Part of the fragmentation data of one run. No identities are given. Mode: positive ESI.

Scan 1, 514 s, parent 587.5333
[97.861, 638]|[101.067, 706]|[103.077, 638]|[133.088, 556]|[190.894, 616]|[198.859, 398]|[227.182, 541]|[248.860, 548]|[275.972, 413]|[294.962, 578]|[363.791, 999]|[393.191, 586]|[422.793, 458]|[525.279, 391]|[540.864, 413]|[542.796, 458]|[553.707, 766]|[585.364, 699]

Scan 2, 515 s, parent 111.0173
[89.000, 841]|[106.014, 999]

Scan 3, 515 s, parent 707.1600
[165.115, 67]|[191.119, 51]|[279.195, 59]|[282.055, 47]|[285.013, 107]|[297.081, 60]|[355.066, 90]|[362.215, 79]|[366.798, 74]|[372.100, 66]|[373.093, 90]|[429.161, 59]|[446.688, 58]|[505.114, 58]|[525.288, 54]|[655.305, 71]|[668.577, 58]|[707.167, 999]

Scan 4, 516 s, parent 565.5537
[190.889, 53]|[208.914, 65]|[235.964, 74]|[281.292, 204]|[282.277, 999]|[283.275, 181]|[299.304, 93]|[309.320, 135]|[310.307, 645]|[327.311, 66]|[327.337, 105]|[328.355, 62]|[430.848, 54]|[487.947, 70]|[511.164, 77]|[551.341, 101]|[562.125, 75]|[563.399, 67]

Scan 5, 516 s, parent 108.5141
[99.513, 999]

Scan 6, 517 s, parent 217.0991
[189.080, 97]|[200.117, 108]|[202.119, 116]|[217.103, 999]

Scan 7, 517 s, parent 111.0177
[97.007, 865]|[100.009, 999]|[109.022, 554]

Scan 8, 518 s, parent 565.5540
[186.885, 58]|[206.104, 61]|[281.293, 279]|[282.280, 999]|[283.278, 185]|[299.303, 178]|[300.310, 114]|[309.326, 243]|[310.306, 660]|[310.363, 54]|[311.306, 291]|[312.310, 59]|[327.334, 351]|[328.335, 73]|[395.002, 82]|[527.791, 55]|[563.383, 62]|[563.555, 57]

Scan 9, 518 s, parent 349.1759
[184.888, 999]|[236.023, 168]|[265.020, 448]|[291.097, 719]|[302.839, 532]

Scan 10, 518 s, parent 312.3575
[255.107, 999]|[310.309, 430]|[310.839, 775]

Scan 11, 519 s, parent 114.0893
[98.961, 26]|[114.091, 999]

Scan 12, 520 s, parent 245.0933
[128.897, 999]

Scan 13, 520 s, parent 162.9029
[121.088, 999]

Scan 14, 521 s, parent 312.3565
[220.879, 999]|[220.907, 872]|[261.017, 715]|[290.973, 852]|[310.298, 500]

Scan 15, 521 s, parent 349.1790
[301.136, 144]|[347.155, 191]|[349.179, 999]

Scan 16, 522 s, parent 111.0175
[100.013, 642]|[100.121, 999]|[107.007, 607]

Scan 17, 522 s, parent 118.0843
[117.113, 132]|[118.063, 165]|[118.085, 999]

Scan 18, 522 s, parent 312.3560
[263.855, 82]|[312.360, 999]

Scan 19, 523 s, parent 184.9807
[114.955, 999]|[127.052, 360]|[132.964, 432]|[152.974, 429]|[161.968, 42]|[179.979, 406]

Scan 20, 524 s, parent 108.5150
[99.512, 999]

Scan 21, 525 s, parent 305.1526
[80.949, 81]|[222.863, 54]|[237.894, 51]|[258.883, 53]|[263.897, 69]|[281.909, 88]|[282.020, 56]|[303.169, 54]|[305.156, 999]

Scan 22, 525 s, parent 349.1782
[284.896, 102]|[334.105, 194]|[349.182, 999]

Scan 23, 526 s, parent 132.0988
[86.097, 297]|[100.014, 244]|[109.009, 266]|[117.954, 106]|[132.101, 999]

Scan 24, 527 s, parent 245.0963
[126.076, 41]|[160.910, 181]|[162.903, 184]|[163.052, 174]|[175.959, 285]|[176.058, 93]|[184.892, 111]|[188.133, 283]|[201.113, 134]|[203.140, 195]|[226.182, 208]|[228.148, 220]|[245.099, 999]

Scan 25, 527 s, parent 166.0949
[115.928, 44]|[124.090, 149]|[125.084, 227]|[140.109, 173]|[147.930, 185]|[166.096, 999]

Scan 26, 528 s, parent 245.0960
[125.978, 685]|[164.086, 999]|[176.062, 666]|[228.102, 609]|[243.115, 837]

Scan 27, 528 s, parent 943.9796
[117.089, 769]|[190.903, 799]|[191.129, 729]|[226.041, 749]|[284.830, 719]|[325.211, 739]|[422.732, 849]|[638.817, 719]|[690.484, 709]|[832.403, 999]|[886.763, 789]|[898.640, 749]|[898.896, 739]|[902.194, 729]|[902.367, 829]|[930.083, 709]|[940.645, 949]|[941.117, 979]

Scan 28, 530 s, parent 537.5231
[169.989, 31]|[254.243, 50]|[281.292, 169]|[282.076, 43]|[282.278, 999]|[283.282, 280]|[299.303, 203]|[300.321, 49]|[301.940, 49]|[317.087, 35]|[327.107, 29]|[371.158, 44]|[453.772, 30]|[453.964, 34]|[489.767, 35]|[499.271, 64]|[504.659, 36]|[519.523, 29]

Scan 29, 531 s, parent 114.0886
[113.065, 63]|[114.090, 999]

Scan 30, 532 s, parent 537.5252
[96.923, 37]|[186.890, 31]|[190.909, 24]|[195.062, 31]|[202.026, 27]|[217.109, 29]|[262.856, 23]|[281.292, 113]|[282.276, 999]|[283.280, 367]|[284.283, 46]|[284.813, 36]|[299.305, 258]|[300.309, 68]|[310.308, 28]|[385.077, 28]|[519.006, 33]|[537.531, 951]

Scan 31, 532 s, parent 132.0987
[86.056, 38]|[86.097, 999]|[92.000, 266]|[111.022, 345]|[115.961, 152]|[116.088, 71]|[124.964, 209]|[132.100, 293]

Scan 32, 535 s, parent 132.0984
[86.095, 999]|[98.969, 136]|[100.014, 585]|[101.009, 301]|[109.026, 325]|[110.011, 105]|[111.019, 459]|[115.960, 153]|[119.006, 45]|[132.099, 552]

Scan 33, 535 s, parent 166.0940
[82.942, 123]|[124.084, 155]|[125.078, 210]|[166.097, 999]

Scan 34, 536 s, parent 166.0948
[124.088, 280]|[125.088, 229]|[131.045, 162]|[139.095, 280]|[149.073, 158]|[166.095, 999]

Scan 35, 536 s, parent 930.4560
[99.079, 468]|[147.096, 331]|[240.097, 999]|[267.161, 419]|[283.020, 321]|[284.811, 331]|[285.815, 287]|[293.096, 390]|[300.054, 307]|[385.107, 565]|[400.982, 336]|[404.121, 317]|[516.317, 395]|[559.535, 414]|[578.665, 419]|[668.746, 331]|[928.461, 307]|[928.773, 365]

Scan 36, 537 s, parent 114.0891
[102.009, 285]|[114.090, 999]

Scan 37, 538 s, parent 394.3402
[80.947, 22]|[158.947, 15]|[158.966, 42]|[179.142, 18]|[225.061, 24]|[226.952, 26]|[226.991, 16]|[253.036, 17]|[261.172, 15]|[277.173, 10]|[310.091, 16]|[322.245, 97]|[323.244, 23]|[329.205, 20]|[355.245, 12]|[361.154, 14]|[392.390, 11]|[394.345, 999]

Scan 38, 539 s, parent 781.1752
[103.020, 97]|[186.123, 84]|[191.900, 81]|[225.067, 66]|[227.047, 68]|[239.116, 78]|[240.884, 65]|[281.055, 70]|[287.010, 84]|[372.105, 135]|[373.100, 218]|[441.151, 82]|[447.129, 70]|[448.102, 80]|[449.137, 75]|[778.390, 84]|[779.007, 110]|[781.187, 999]

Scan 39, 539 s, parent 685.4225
[93.070, 66]|[190.898, 92]|[265.249, 45]|[281.054, 109]|[282.042, 51]|[302.777, 66]|[307.118, 65]|[309.274, 48]|[310.983, 57]|[341.199, 71]|[349.181, 48]|[458.314, 64]|[484.692, 47]|[502.056, 79]|[559.521, 80]|[587.403, 60]|[683.646, 72]|[685.432, 999]

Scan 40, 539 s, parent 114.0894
[92.837, 28]|[114.091, 999]

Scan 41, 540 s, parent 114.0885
[111.017, 222]|[114.091, 999]

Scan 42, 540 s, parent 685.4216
[103.076, 508]|[145.921, 592]|[147.102, 582]|[161.191, 629]|[181.912, 386]|[188.905, 534]|[190.901, 999]|[192.896, 428]|[333.229, 375]|[348.181, 444]|[384.778, 397]|[496.276, 539]|[558.653, 386]|[559.515, 402]|[633.418, 375]|[641.442, 407]|[683.427, 375]|[683.656, 492]

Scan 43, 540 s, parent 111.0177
[100.016, 999]

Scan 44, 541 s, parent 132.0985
[86.095, 79]|[101.013, 289]|[111.019, 999]|[115.967, 306]|[120.029, 333]|[124.954, 270]|[125.049, 52]|[132.100, 780]

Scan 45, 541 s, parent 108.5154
[106.675, 999]|[106.925, 472]

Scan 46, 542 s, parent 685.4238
[81.029, 282]|[101.096, 202]|[113.057, 187]|[190.903, 999]|[208.911, 166]|[233.199, 174]|[265.254, 328]|[309.113, 219]|[327.053, 179]|[350.234, 177]|[358.800, 209]|[400.311, 166]|[409.018, 199]|[516.844, 174]|[556.657, 174]|[593.560, 250]|[653.760, 164]|[679.323, 219]

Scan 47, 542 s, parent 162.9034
[81.069, 730]|[143.958, 595]|[146.075, 999]

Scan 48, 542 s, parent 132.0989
[97.007, 191]|[111.019, 999]|[115.969, 251]|[128.116, 44]|[132.099, 902]

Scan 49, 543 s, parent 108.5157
[99.513, 999]

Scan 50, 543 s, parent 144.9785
[121.963, 856]|[144.981, 999]

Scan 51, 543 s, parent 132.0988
[86.091, 281]|[111.019, 341]|[120.025, 461]|[132.100, 999]

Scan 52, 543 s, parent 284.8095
[90.975, 266]|[117.069, 239]|[223.026, 241]|[230.883, 145]|[233.903, 258]|[239.122, 177]|[243.878, 54]|[251.900, 192]|[253.922, 226]|[259.900, 167]|[261.895, 315]|[262.890, 244]|[279.906, 999]|[281.905, 190]|[283.149, 214]

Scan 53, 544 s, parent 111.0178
[104.866, 162]|[109.018, 999]

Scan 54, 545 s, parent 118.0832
[112.441, 37]|[118.084, 999]

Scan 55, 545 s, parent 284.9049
[116.978, 714]|[148.959, 562]|[177.113, 458]|[190.121, 805]|[192.872, 618]|[216.921, 354]|[217.893, 465]|[233.887, 437]|[243.849, 611]|[243.882, 277]|[251.917, 541]|[261.889, 562]|[262.934, 492]|[279.898, 298]|[280.908, 534]|[281.894, 694]|[283.168, 999]|[283.284, 361]

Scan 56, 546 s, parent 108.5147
[108.084, 999]

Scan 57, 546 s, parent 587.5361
[80.954, 223]|[82.942, 102]|[154.058, 183]|[190.898, 153]|[228.882, 121]|[291.827, 72]|[322.827, 78]|[340.784, 188]|[358.943, 110]|[366.797, 75]|[371.914, 148]|[390.955, 172]|[403.868, 81]|[448.330, 156]|[540.471, 145]|[582.234, 110]|[585.408, 193]|[587.542, 999]

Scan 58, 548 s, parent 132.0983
[86.121, 445]|[99.005, 305]|[109.895, 44]|[110.041, 84]|[111.019, 453]|[115.964, 999]|[117.956, 148]|[132.100, 895]

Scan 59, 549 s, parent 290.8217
[109.115, 70]|[184.887, 231]|[243.842, 118]|[283.903, 293]|[289.127, 999]

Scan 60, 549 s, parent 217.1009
[80.947, 122]|[194.874, 40]|[201.134, 53]|[217.103, 999]

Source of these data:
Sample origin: Homo sapiens
Acquired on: maXis
Sample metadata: method: C18 reverse phase, ESI positive, maXis; clinical group: healthy; material: facial skin swab; extract: ethanol-water 1:1
Dataset: Shiseido skin samples
